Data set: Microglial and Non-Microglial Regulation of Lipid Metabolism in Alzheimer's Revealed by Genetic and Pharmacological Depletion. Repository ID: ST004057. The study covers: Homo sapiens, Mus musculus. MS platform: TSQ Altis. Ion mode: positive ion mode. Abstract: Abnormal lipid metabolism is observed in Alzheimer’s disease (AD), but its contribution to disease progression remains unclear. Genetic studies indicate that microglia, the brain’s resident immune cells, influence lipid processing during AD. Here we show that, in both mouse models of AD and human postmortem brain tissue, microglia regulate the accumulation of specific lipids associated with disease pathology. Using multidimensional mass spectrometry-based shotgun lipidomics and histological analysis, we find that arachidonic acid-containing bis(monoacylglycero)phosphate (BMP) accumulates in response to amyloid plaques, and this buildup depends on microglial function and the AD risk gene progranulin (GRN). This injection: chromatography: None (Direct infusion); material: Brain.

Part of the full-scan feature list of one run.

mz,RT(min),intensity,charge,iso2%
913.2,0.96,3.3e5,-,-
732.4,0.96,3.3e5,-,-
625.0,0.96,3.2e5,-,-
537.4,0.97,5.2e5,-,-
897.5,0.97,3.5e5,-,-
574.3,0.97,3.2e5,-,-
525.2,0.98,4.8e5,-,-
589.3,0.98,4.1e5,-,-
584.5,0.98,3.9e5,-,-
605.5,0.98,3.4e5,-,-
601.1,0.98,3.2e5,-,-
523.1,0.99,9.1e5,1,-
565.2,0.99,7.7e5,-,-
824.5,0.99,5.0e5,-,-
746.4,0.99,4.8e5,1,-
571.3,0.99,4.6e5,-,-
529.3,0.99,4.3e5,-,-
572.4,0.99,3.8e5,-,-
904.5,0.99,3.6e5,1,-
510.5,0.99,3.4e5,-,-
899.2,0.99,3.4e5,-,-
595.2,1.00,8.0e5,-,-
538.3,1.00,4.7e5,-,-
617.4,1.00,4.4e5,-,-
575.3,1.00,4.3e5,-,-
548.4,1.00,4.3e5,-,-
661.2,1.00,4.0e5,-,-
657.5,1.00,3.8e5,-,-
502.3,1.00,3.8e5,-,-
629.6,1.00,3.4e5,-,-
702.6,1.00,3.2e5,-,-
618.4,1.00,3.2e5,-,-
517.2,1.00,3.1e5,-,-
928.8,1.00,3.1e5,-,-
507.3,1.00,3.1e5,-,-
647.4,1.00,5.0e5,-,-
778.9,1.00,4.3e5,-,-
912.6,1.00,3.2e5,-,-
749.5,5.02,4.7e5,-,-
830.2,5.02,3.7e5,-,-
831.4,5.02,3.5e5,-,-
630.4,5.02,3.2e5,-,-
859.3,5.02,3.2e5,-,-
726.5,5.03,4.8e5,-,-
910.4,5.03,3.8e5,1,-
709.6,5.06,6.8e5,-,-
669.3,5.06,5.0e5,-,-
902.6,5.06,3.3e5,-,-
628.2,5.07,4.4e5,-,-
627.4,5.07,3.7e5,-,-
629.1,5.07,3.2e5,-,-
836.6,5.10,9.2e5,-,-
951.5,5.10,3.9e5,-,-
829.5,5.11,4.5e5,-,-
685.5,5.11,4.1e5,-,-
601.6,5.11,3.2e5,-,-
626.2,5.12,4.9e5,-,-
896.6,5.14,5.4e5,-,-
613.4,5.14,3.7e5,-,-
746.2,5.15,3.7e5,-,-
665.6,5.15,3.2e5,-,-
662.0,5.16,3.8e5,-,-
660.4,5.16,3.3e5,-,-
615.4,5.18,8.1e5,-,-
614.5,5.18,4.7e5,-,-
943.7,5.18,3.8e5,-,-
703.6,5.19,4.2e5,-,-
704.5,5.19,3.8e5,-,-
708.9,5.20,3.3e5,-,-
688.2,5.22,3.4e5,-,-
890.5,5.23,3.9e5,-,-
705.1,5.23,3.8e5,-,-
880.5,5.23,3.5e5,-,-
600.9,5.23,3.3e5,-,-
751.5,5.24,4.6e5,-,-
821.6,5.26,4.2e5,-,-
916.6,5.26,3.4e5,1,-
921.5,5.27,3.2e5,-,-
659.5,5.30,3.6e5,-,-
940.4,5.31,4.0e5,-,-
751.7,5.32,3.3e5,-,-
825.6,5.32,3.3e5,-,-
706.3,5.34,7.4e5,1,-
705.5,5.34,5.2e5,-,-
622.3,5.34,3.6e5,-,-
887.5,5.35,3.5e5,-,-
851.5,5.36,7.5e5,1,-
617.4,5.38,5.3e5,-,-
873.6,5.39,3.9e5,-,-
879.5,5.39,3.2e5,-,-
650.3,5.40,4.3e5,-,-
996.6,5.40,3.9e5,-,-
653.4,5.42,3.7e5,-,-
877.5,5.42,3.1e5,-,-
635.3,5.43,4.8e5,-,-
957.0,5.43,3.1e5,-,-
753.5,5.44,6.1e5,-,-
727.5,5.44,3.4e5,-,-
647.0,5.44,3.3e5,-,-
674.3,5.46,5.9e5,-,-
673.0,5.46,4.6e5,-,-
605.2,5.46,3.5e5,-,-
747.0,5.47,3.6e5,-,-
630.9,5.47,3.5e5,-,-
904.1,5.47,3.4e5,-,-
728.5,5.50,3.7e5,-,-
830.2,5.51,3.1e5,-,-
779.5,5.54,1.2e6,-,-
684.8,5.54,3.4e5,-,-
844.9,5.54,3.2e5,-,-
732.6,5.54,3.1e5,-,-
716.4,5.55,4.1e5,-,-
856.4,5.56,1.0e6,1,-
640.4,5.56,4.1e5,-,-
870.5,5.58,3.7e5,-,-
721.5,5.58,3.3e5,-,-
943.5,5.58,3.3e5,-,-
717.4,5.59,4.3e5,-,-
938.6,5.59,3.4e5,-,-
936.1,5.59,3.3e5,-,-
937.6,5.59,3.1e5,-,-
687.5,5.60,3.2e5,-,-
654.5,5.62,4.1e5,-,-
874.5,5.62,3.5e5,-,-
781.5,5.63,1.2e6,-,-
859.6,5.63,3.7e5,-,-
604.0,5.63,3.7e5,-,-
861.6,5.63,3.3e5,-,-
823.9,5.66,3.5e5,-,-
632.4,5.67,6.3e5,-,-
721.0,5.67,3.4e5,-,-
691.5,5.67,3.3e5,-,-
900.6,5.67,3.2e5,-,-
837.0,5.67,3.2e5,-,-
872.5,5.70,5.1e5,-,-
871.5,5.70,3.5e5,-,-
896.5,5.71,3.4e5,-,-
642.8,5.72,3.1e5,-,-
832.5,5.74,1.2e6,1,-
746.5,5.74,4.7e5,-,-
733.5,5.74,3.2e5,-,-
897.6,5.75,4.5e5,-,-
835.3,5.75,3.2e5,-,-
705.4,5.76,3.5e5,-,-
719.5,5.76,3.4e5,-,-
880.6,5.78,4.0e5,-,-
910.5,5.78,3.3e5,-,-
879.7,5.78,3.2e5,-,-
901.5,5.79,3.4e5,-,-
747.7,5.79,3.1e5,-,-
824.4,5.80,9.0e5,1,-
942.5,5.80,4.9e5,-,-
961.7,5.80,3.2e5,-,-
928.7,5.82,5.6e5,-,-
868.2,5.83,4.9e5,1,-
609.2,5.83,3.4e5,-,-
779.0,5.86,3.7e5,-,-
844.4,5.86,3.6e5,-,-
730.5,5.87,4.6e5,-,-
924.3,5.87,4.4e5,-,-
709.7,5.87,3.6e5,-,-
699.5,5.87,3.1e5,-,-
823.9,5.89,3.2e5,-,-
902.6,5.89,3.2e5,-,-
659.5,5.89,3.1e5,-,-
866.3,5.90,5.6e5,-,-
700.2,5.90,4.7e5,-,-
653.4,5.90,4.0e5,-,-
687.6,5.90,3.2e5,-,-
647.5,5.91,4.4e5,-,-
953.5,5.91,3.9e5,-,-
882.5,5.94,4.2e5,-,-
649.4,5.95,4.1e5,-,-
888.6,5.95,3.6e5,1,-
890.5,5.95,3.4e5,-,-
943.4,5.95,3.3e5,-,-
802.6,5.97,1.3e6,-,-
688.3,5.97,3.9e5,-,-
726.7,5.97,3.2e5,-,-
940.5,5.99,3.7e5,1,-
830.2,5.99,3.5e5,-,-
960.7,6.02,4.5e5,-,-
777.5,6.03,7.0e5,-,-
918.6,6.05,5.4e5,-,-
778.0,6.05,3.5e5,-,-
686.3,6.05,3.5e5,-,-
868.5,6.06,3.8e5,-,-
609.4,6.06,3.4e5,-,-
732.4,6.07,4.2e5,-,-
996.5,6.07,3.3e5,-,-
939.5,6.09,4.8e5,-,-
746.0,6.09,3.4e5,-,-
640.4,6.11,3.5e5,-,-
860.4,6.13,5.8e5,-,-
644.9,6.13,3.2e5,-,-
663.3,6.14,3.2e5,-,-
804.5,6.17,9.1e5,-,-
754.3,6.18,7.4e5,-,-
972.6,6.18,3.8e5,-,-
859.5,6.19,6.8e5,-,-
